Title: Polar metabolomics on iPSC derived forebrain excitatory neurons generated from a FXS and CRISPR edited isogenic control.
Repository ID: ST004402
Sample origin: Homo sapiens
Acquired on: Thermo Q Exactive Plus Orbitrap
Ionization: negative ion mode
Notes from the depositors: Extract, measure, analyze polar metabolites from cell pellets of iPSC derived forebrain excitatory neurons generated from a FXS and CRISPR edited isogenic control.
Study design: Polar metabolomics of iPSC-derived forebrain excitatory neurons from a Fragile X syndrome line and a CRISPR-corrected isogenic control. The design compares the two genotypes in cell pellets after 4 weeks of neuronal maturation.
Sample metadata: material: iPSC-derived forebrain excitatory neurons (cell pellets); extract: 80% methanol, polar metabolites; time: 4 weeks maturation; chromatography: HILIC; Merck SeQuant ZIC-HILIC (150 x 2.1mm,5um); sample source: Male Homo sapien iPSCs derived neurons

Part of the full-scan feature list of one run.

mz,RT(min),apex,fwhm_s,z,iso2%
89.023,13.81,4.5e5,33,-,-
83.024,13.83,5.6e5,22,-,-
148.051,13.83,5.5e5,54,1,-
163.062,13.83,4.3e5,22,1,-
118.040,13.83,4.3e5,22,1,-
91.029,13.83,4.2e5,7,-,-
121.051,13.83,4.1e5,28,-,-
134.035,13.83,4.0e5,22,-,-
157.051,13.83,4.0e5,22,1,-
136.051,13.83,3.8e5,22,-,-
171.067,13.83,3.4e5,22,1,-
120.056,13.83,3.3e5,54,-,-
175.062,13.83,3.0e5,22,-,-
134.046,13.86,3.7e5,54,-,-
78.958,13.93,4.9e5,6,-,-
93.033,13.93,3.9e5,10,-,-
90.970,14.00,3.4e5,99,-,-
106.040,14.07,3.6e6,54,-,-
145.051,14.07,9.0e5,29,-,-
121.051,14.07,4.2e5,22,-,-
90.008,14.07,4.0e5,20,-,-
130.040,14.07,3.9e5,29,1,-
133.051,14.07,3.6e5,30,-,-
159.067,14.07,3.4e5,32,1,-
147.067,14.07,2.4e5,30,-,-
121.040,14.10,2.5e5,26,-,-
83.024,14.15,6.1e5,12,-,-
91.029,14.15,4.7e5,22,-,-
93.033,14.15,4.2e5,19,-,-
92.024,14.15,3.6e5,30,-,-
108.019,14.15,2.5e5,22,-,-
78.958,14.17,4.8e5,15,-,-
76.969,14.17,3.2e5,10,-,-
80.964,14.17,2.9e5,33,-,-
130.086,14.22,8.3e5,60,-,-
134.046,14.29,3.6e5,22,-,-
107.035,14.32,2.2e6,30,-,-
109.039,14.32,9.8e5,44,-,-
131.035,14.32,7.2e5,29,1,-
122.035,14.32,5.1e5,32,-,-
91.029,14.32,4.8e5,7,-,-
105.045,14.32,3.3e5,54,-,-
109.039,14.39,4.8e5,7,-,-
80.964,14.46,2.7e5,6,-,-
93.033,14.51,3.8e5,4,1,-
78.958,14.53,4.3e5,7,-,-
134.046,14.56,3.5e5,25,-,-
109.039,14.58,4.5e5,6,-,-
78.958,14.61,3.9e5,6,-,-
93.033,14.70,4.2e5,12,-,-
118.040,14.70,2.5e5,7,-,-
78.958,14.80,4.2e5,16,-,-
91.029,14.85,6.5e5,32,1,-
121.051,14.85,4.8e5,20,-,-
120.056,14.85,4.8e5,46,1,-
134.035,14.85,4.8e5,17,-,-
105.045,14.85,3.8e5,35,-,-
90.008,14.85,3.5e5,20,-,-
150.066,14.85,2.8e5,22,-,-
134.046,14.87,3.3e5,12,-,-
130.086,14.92,8.9e5,20,-,-
83.024,14.94,9.3e5,20,-,-
82.028,14.94,4.2e5,44,-,-
93.033,15.02,4.3e5,6,-,-
93.033,15.09,4.3e5,61,-,-
134.046,15.11,3.6e5,7,-,-
83.024,15.14,8.9e5,25,-,-
114.933,15.19,2.9e5,97,-,-
130.086,15.24,7.8e5,12,-,-
134.046,15.31,3.3e5,12,-,-
91.029,15.38,5.6e5,6,-,-
130.086,15.45,7.7e5,6,-,-
130.086,15.60,7.6e5,15,-,-
106.040,15.62,6.3e6,60,1,-
107.035,15.62,3.8e6,64,-,-
132.056,15.62,1.7e6,64,-,-
145.051,15.62,1.6e6,64,1,5
83.024,15.62,1.3e6,10,-,-
131.035,15.62,1.2e6,30,-,-
122.035,15.62,1.2e6,64,-,-
148.051,15.62,1.0e6,61,1,-
91.029,15.62,8.8e5,17,1,-
136.051,15.62,8.3e5,62,-,-
134.035,15.62,8.1e5,38,-,-
121.051,15.62,7.8e5,32,-,-
163.062,15.62,7.3e5,65,1,-
92.024,15.62,6.8e5,65,-,-
157.051,15.62,6.4e5,35,1,-
120.056,15.62,6.1e5,33,-,-
130.040,15.62,6.1e5,64,1,-
171.067,15.62,5.8e5,64,-,-
159.067,15.62,5.6e5,64,1,-
107.024,15.62,5.4e5,54,-,-
108.019,15.62,5.3e5,61,-,-
105.045,15.62,5.0e5,44,-,-
150.066,15.62,4.6e5,60,-,-
124.050,15.62,4.2e5,64,-,-
98.023,15.62,4.1e5,93,-,-
162.066,15.62,4.1e5,62,-,-
95.024,15.62,3.9e5,74,-,-
149.046,15.62,3.8e5,64,-,-
81.044,15.62,3.7e5,78,-,-
110.035,15.62,3.5e5,62,-,-
173.046,15.62,3.5e5,16,-,-
137.035,15.62,3.4e5,64,-,-
160.051,15.62,3.4e5,64,-,-
161.046,15.62,3.4e5,16,-,-
119.024,15.62,3.3e5,38,-,-
202.073,15.62,3.0e5,45,-,-
146.035,15.62,2.9e5,64,-,-
164.046,15.62,2.8e5,33,-,-
152.046,15.62,2.7e5,16,-,-
177.077,15.62,2.7e5,35,-,-
172.062,15.67,3.2e5,45,-,-
133.040,15.67,2.5e5,65,-,-
186.078,15.70,3.4e5,39,-,-
125.034,15.70,3.2e5,61,-,-
83.024,15.82,1.1e6,20,-,-
91.029,15.84,8.2e5,15,1,-
134.035,15.84,7.5e5,15,1,5
118.040,15.84,6.9e5,64,1,-
121.051,15.84,6.7e5,20,1,-
133.051,15.84,5.9e5,64,1,-
175.062,15.84,5.3e5,19,-,-
96.968,15.84,5.1e5,7,-,-
90.008,15.84,4.5e5,60,-,-
93.008,15.84,4.2e5,19,-,-
147.067,15.84,3.9e5,35,-,-
187.062,15.84,3.3e5,64,-,-
144.056,15.84,2.5e5,60,-,-
130.086,15.91,7.7e5,15,-,-
78.958,15.91,3.5e5,19,-,-
91.029,16.01,4.8e5,6,-,-
96.968,16.01,4.8e5,30,-,-
134.046,16.01,3.7e5,16,-,-
107.024,16.01,2.6e5,17,-,-
83.024,16.11,5.5e5,6,-,-
130.086,16.20,7.3e5,9,-,-
93.033,16.20,4.1e5,7,-,-
116.071,16.35,4.8e5,9,-,-
